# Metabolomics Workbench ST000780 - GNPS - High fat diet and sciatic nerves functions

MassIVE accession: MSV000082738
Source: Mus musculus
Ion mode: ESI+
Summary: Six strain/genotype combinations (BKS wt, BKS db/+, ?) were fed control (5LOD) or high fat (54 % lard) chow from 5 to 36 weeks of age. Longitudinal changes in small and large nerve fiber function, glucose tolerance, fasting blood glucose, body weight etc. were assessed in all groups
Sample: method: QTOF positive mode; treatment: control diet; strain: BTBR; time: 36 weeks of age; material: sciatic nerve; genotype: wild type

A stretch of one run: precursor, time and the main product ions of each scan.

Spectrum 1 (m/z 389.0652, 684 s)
116.9688 = 28
134.9785 = 5
152.9897 = 2
195.0368 = 100
329.0072 = 1
371.0551 = 20
389.0669 = 6

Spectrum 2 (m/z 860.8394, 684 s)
265.2535 = 2
533.5269 = 2
561.5583 = 100
563.5737 = 12
575.5024 = 1
587.5747 = 15
589.5902 = 27
675.6271 = 2
843.8113 = 6
860.8372 = 71

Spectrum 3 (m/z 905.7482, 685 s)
578.5171 = 1
601.5164 = 1
603.5308 = 4
604.5356 = 9
605.5447 = 10
606.5494 = 16
623.4988 = 1
632.5672 = 1
888.8103 = 1
905.7557 = 100

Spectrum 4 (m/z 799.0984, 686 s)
217.0184 = 60
393.0367 = 3
411.0464 = 100
587.0630 = 4
605.0762 = 30
799.0999 = 17

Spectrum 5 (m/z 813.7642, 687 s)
184.0738 = 37
207.9998 = 1
264.2693 = 1
535.5444 = 1
615.6234 = 1
633.6402 = 1
795.6798 = 7
811.0998 = 1
811.1588 = 2
813.7598 = 100

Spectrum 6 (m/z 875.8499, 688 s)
575.5023 = 58
576.5059 = 100
577.5171 = 19
578.5215 = 36
601.5168 = 21
602.5209 = 47
603.5329 = 20
604.5362 = 46
690.6458 = 23
858.7583 = 14

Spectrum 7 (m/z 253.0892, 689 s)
59.0634 = 46
88.9378 = 4
114.9533 = 3
116.9686 = 80
134.9784 = 6
150.9545 = 1
152.9888 = 3
193.0028 = 3
195.0363 = 100
253.0897 = 12

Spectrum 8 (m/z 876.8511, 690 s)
575.4992 = 6
576.5043 = 9
576.5782 = 4
577.5149 = 100
579.5250 = 4
602.5181 = 4
603.5309 = 69
604.5375 = 3
605.5399 = 6
859.7660 = 6

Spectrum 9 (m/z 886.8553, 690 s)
184.0740 = 3
587.5049 = 3
587.5729 = 48
589.5219 = 3
589.5899 = 57
601.5124 = 2
615.6031 = 4
869.8273 = 10
879.7432 = 3
886.8513 = 100

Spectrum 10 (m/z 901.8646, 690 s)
59.0623 = 2
184.0723 = 2
263.2371 = 1
339.2870 = 2
601.5162 = 49
602.5194 = 100
603.5327 = 25
604.5343 = 47
866.7647 = 3
884.7727 = 18

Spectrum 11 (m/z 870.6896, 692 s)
184.0733 = 38
549.4756 = 4
571.4724 = 17
573.4815 = 100
575.5012 = 29
597.4864 = 10
599.5015 = 68
601.5193 = 6
685.6108 = 14
853.7261 = 35

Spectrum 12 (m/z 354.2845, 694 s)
59.0518 = 13
87.0465 = 7
100.1123 = 3
103.0772 = 68
163.1307 = 7
175.1338 = 21
232.9804 = 6
319.2274 = 7
337.3044 = 3
354.2852 = 100

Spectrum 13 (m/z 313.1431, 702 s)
91.0555 = 100
105.0306 = 16
149.0229 = 94
205.0885 = 28
256.1004 = 7
267.0936 = 14
269.0369 = 26
295.0921 = 20
296.2328 = 9
313.1409 = 34

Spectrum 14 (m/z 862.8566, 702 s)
533.5267 = 6
535.5436 = 5
561.5576 = 8
563.5002 = 5
563.5742 = 76
575.4976 = 3
589.5204 = 2
589.5904 = 65
591.6053 = 21
862.8525 = 100

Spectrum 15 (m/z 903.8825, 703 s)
59.0631 = 1
265.2534 = 2
601.5189 = 1
602.5197 = 3
603.5336 = 55
604.5370 = 100
605.5444 = 2
606.5502 = 3
886.7875 = 6
900.9078 = 1

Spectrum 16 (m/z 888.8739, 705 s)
533.5277 = 6
561.5599 = 8
589.5149 = 6
589.5887 = 98
591.6056 = 4
603.5295 = 4
615.6049 = 3
617.6183 = 25
871.8384 = 5
888.8666 = 100

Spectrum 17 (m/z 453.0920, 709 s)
217.0178 = 32
258.2429 = 2
259.0649 = 100
453.0935 = 29

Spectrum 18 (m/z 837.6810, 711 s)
563.5051 = 2
563.5711 = 3
564.5086 = 2
564.5804 = 6
578.5225 = 1
654.6105 = 6
774.5181 = 1
774.5433 = 3
778.6063 = 16
837.6743 = 100

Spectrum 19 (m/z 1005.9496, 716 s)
59.0630 = 4
618.0028 = 4
637.4772 = 7
639.4815 = 4
665.5069 = 3
811.5857 = 3
812.0355 = 3
920.7097 = 3
923.7321 = 3
1005.9467 = 100

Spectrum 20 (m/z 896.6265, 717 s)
207.9986 = 6
597.4861 = 3
599.5016 = 8
601.5182 = 3
689.6425 = 4
711.6232 = 3
809.6005 = 2
837.6247 = 3
879.7386 = 4
896.6287 = 100

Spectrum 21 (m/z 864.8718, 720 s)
535.5436 = 27
563.5760 = 16
565.5166 = 14
577.5181 = 16
577.5904 = 9
591.5316 = 16
591.6053 = 89
605.6182 = 10
782.5628 = 10
864.8659 = 100

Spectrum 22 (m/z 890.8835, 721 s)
59.0632 = 4
535.5423 = 6
561.5596 = 14
589.5916 = 6
591.5341 = 15
591.6050 = 42
603.5328 = 8
617.6221 = 24
619.6371 = 15
890.8839 = 100

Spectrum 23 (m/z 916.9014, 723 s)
59.0631 = 19
561.5586 = 25
589.5908 = 9
603.5341 = 7
617.5497 = 14
617.6198 = 92
643.6398 = 6
645.6537 = 23
899.8752 = 7
916.8970 = 100

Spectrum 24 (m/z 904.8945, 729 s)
561.5590 = 5
575.5740 = 4
577.5165 = 5
603.5322 = 43
604.5368 = 53
605.5443 = 100
605.6184 = 11
631.5648 = 5
631.6362 = 5
887.7973 = 6

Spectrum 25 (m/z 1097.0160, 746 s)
573.4861 = 4
601.5162 = 14
797.7344 = 17
799.7498 = 18
825.7659 = 6
1079.9897 = 5
1093.4929 = 1
1097.0167 = 100

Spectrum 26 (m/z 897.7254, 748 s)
207.9978 = 5
598.4879 = 2
599.5001 = 2
600.5037 = 3
690.6437 = 3
712.6273 = 2
810.6033 = 2
837.6755 = 3
880.7430 = 2
897.7238 = 100

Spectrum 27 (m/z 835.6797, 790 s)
562.4871 = 4
564.5084 = 6
652.5950 = 56
748.4931 = 23
772.5193 = 13
776.5897 = 100

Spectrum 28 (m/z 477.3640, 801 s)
59.0633 = 75
195.0373 = 89
217.0154 = 21
269.0340 = 19
283.2200 = 34
345.0947 = 21
373.1209 = 16
417.0568 = 25
460.2827 = 45
477.3615 = 100

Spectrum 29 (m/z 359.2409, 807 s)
217.0181 = 8
227.0606 = 2
238.9998 = 14
267.2683 = 1
296.9595 = 1
298.9524 = 2
299.0127 = 6
341.3055 = 4
342.0963 = 21
359.2398 = 100

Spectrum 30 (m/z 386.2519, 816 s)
59.0629 = 9
100.1130 = 74
239.0014 = 21
323.9745 = 15
327.0766 = 26
369.1229 = 44
369.2373 = 11
369.2850 = 15
369.3798 = 10
386.2510 = 100

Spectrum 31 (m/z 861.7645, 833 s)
59.0629 = 5
562.4903 = 3
564.5089 = 2
576.5099 = 2
590.5099 = 1
590.5284 = 2
662.6077 = 1
675.6242 = 5
676.6279 = 53
861.7631 = 100

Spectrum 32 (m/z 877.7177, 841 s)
575.5004 = 2
576.5033 = 4
577.5166 = 52
578.5200 = 100
603.5319 = 27
604.5360 = 59
605.5457 = 3
606.5474 = 3
692.6482 = 6
860.7744 = 5

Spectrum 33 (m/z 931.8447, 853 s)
59.0639 = 1
100.1121 = 2
184.0726 = 2
603.5287 = 5
604.5389 = 8
631.5638 = 6
632.5668 = 12
872.7115 = 1
873.7073 = 22
931.8445 = 100

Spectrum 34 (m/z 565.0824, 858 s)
116.9691 = 2
195.0360 = 24
268.9500 = 3
295.0031 = 1
310.9960 = 5
329.0073 = 12
353.0457 = 3
371.0536 = 100
565.0827 = 9

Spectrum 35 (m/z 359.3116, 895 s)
217.0183 = 38
227.0620 = 11
238.9996 = 68
257.9706 = 5
296.9595 = 6
298.9492 = 14
299.0124 = 35
341.3036 = 26
342.0966 = 100
359.3079 = 7

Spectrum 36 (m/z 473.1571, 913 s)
116.9682 = 16
134.9790 = 4
195.0361 = 80
237.0829 = 100
279.0926 = 11
390.9724 = 2
412.9689 = 3
413.2612 = 1
454.9100 = 1
473.1570 = 21

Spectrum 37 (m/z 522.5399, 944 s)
72.0817 = 1
195.0324 = 1
372.9767 = 1
434.4341 = 30
448.4491 = 1
451.4592 = 2
462.1454 = 1
505.5089 = 19
522.5336 = 100

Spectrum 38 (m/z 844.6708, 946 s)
184.0735 = 12
547.4724 = 1
573.4871 = 2
659.5952 = 11
844.6747 = 100

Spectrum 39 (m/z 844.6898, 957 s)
184.0731 = 100
547.4684 = 8
573.4854 = 13
659.5943 = 100

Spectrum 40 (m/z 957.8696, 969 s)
100.1132 = 5
237.0816 = 2
763.6080 = 2
811.5954 = 1
853.4954 = 2
853.6504 = 5
897.6199 = 1
897.6885 = 2
897.7752 = 1
957.8613 = 100

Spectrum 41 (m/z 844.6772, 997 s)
184.0734 = 12
547.4776 = 1
573.4841 = 1
659.5964 = 13
844.6763 = 100

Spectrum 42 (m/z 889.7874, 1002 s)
59.0630 = 7
605.5486 = 1
690.6406 = 1
704.6617 = 15
742.4777 = 3
782.5656 = 2
802.5361 = 1
829.5012 = 3
853.5786 = 2
889.7946 = 100

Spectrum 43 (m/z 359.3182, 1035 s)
195.0364 = 8
217.0174 = 46
227.0606 = 11
238.9997 = 74
256.9615 = 8
257.9680 = 12
298.9550 = 20
299.0121 = 52
341.3063 = 24
342.0965 = 100

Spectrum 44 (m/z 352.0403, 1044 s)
146.8732 = 17
148.8886 = 25
195.0372 = 4
232.9198 = 4
232.9825 = 100
250.9926 = 14
292.0199 = 10
293.0042 = 70
311.0142 = 10
352.0413 = 17

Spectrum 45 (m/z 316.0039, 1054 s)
98.9767 = 14
105.0289 = 8
109.1068 = 7
217.0199 = 12
245.2238 = 10
256.9641 = 100
274.9768 = 21
281.2481 = 22
299.2014 = 6
299.2566 = 11

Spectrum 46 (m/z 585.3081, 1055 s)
116.9680 = 7
195.0358 = 100
259.0625 = 6
372.0572 = 5
373.0582 = 7
391.0654 = 5
420.9756 = 7
502.9686 = 5
524.9830 = 9
585.3134 = 24

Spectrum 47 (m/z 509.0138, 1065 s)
104.9924 = 11
262.9818 = 54
272.9777 = 11
344.9125 = 8
344.9848 = 87
362.8826 = 7
390.9716 = 11
421.0405 = 20
426.9853 = 7
448.9921 = 100

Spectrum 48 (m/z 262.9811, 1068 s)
82.9987 = 16
101.0094 = 28
104.9930 = 69
143.0189 = 21
143.0548 = 39
180.9773 = 9
195.0360 = 11
203.0765 = 18
203.1131 = 20
262.9813 = 100

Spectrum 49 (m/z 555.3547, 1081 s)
89.0599 = 8
133.0897 = 5
177.1104 = 10
372.0999 = 6
374.9402 = 50
390.9800 = 6
397.2458 = 5
495.0153 = 6
546.8461 = 32
555.3526 = 100

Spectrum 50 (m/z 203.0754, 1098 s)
82.9987 = 100
101.0090 = 85
111.0052 = 13
125.0715 = 20
143.0207 = 31
143.0553 = 64
161.0700 = 11
167.0833 = 19
185.0923 = 16
203.0767 = 13

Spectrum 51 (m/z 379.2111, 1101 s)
154.9324 = 10
196.9426 = 15
214.9540 = 100
216.9493 = 8
232.9644 = 8
256.9646 = 27
257.0010 = 12
258.9613 = 44
275.0110 = 6
318.9998 = 9

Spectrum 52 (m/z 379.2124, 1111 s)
149.0236 = 6
154.9321 = 9
172.9429 = 8
196.9426 = 13
214.9537 = 100
256.9647 = 32
257.0023 = 13
258.9624 = 45
275.0097 = 8
318.9962 = 10

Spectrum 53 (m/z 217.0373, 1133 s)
54.9883 = 5
71.9536 = 3
97.9917 = 3
98.9762 = 100
114.9188 = 6
118.0867 = 3
157.0174 = 22
158.0129 = 56
173.0834 = 5
175.9855 = 3

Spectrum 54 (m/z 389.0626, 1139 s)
116.9681 = 29
134.9792 = 4
152.9886 = 2
195.0358 = 100
329.0092 = 2
371.0541 = 19
389.0644 = 6
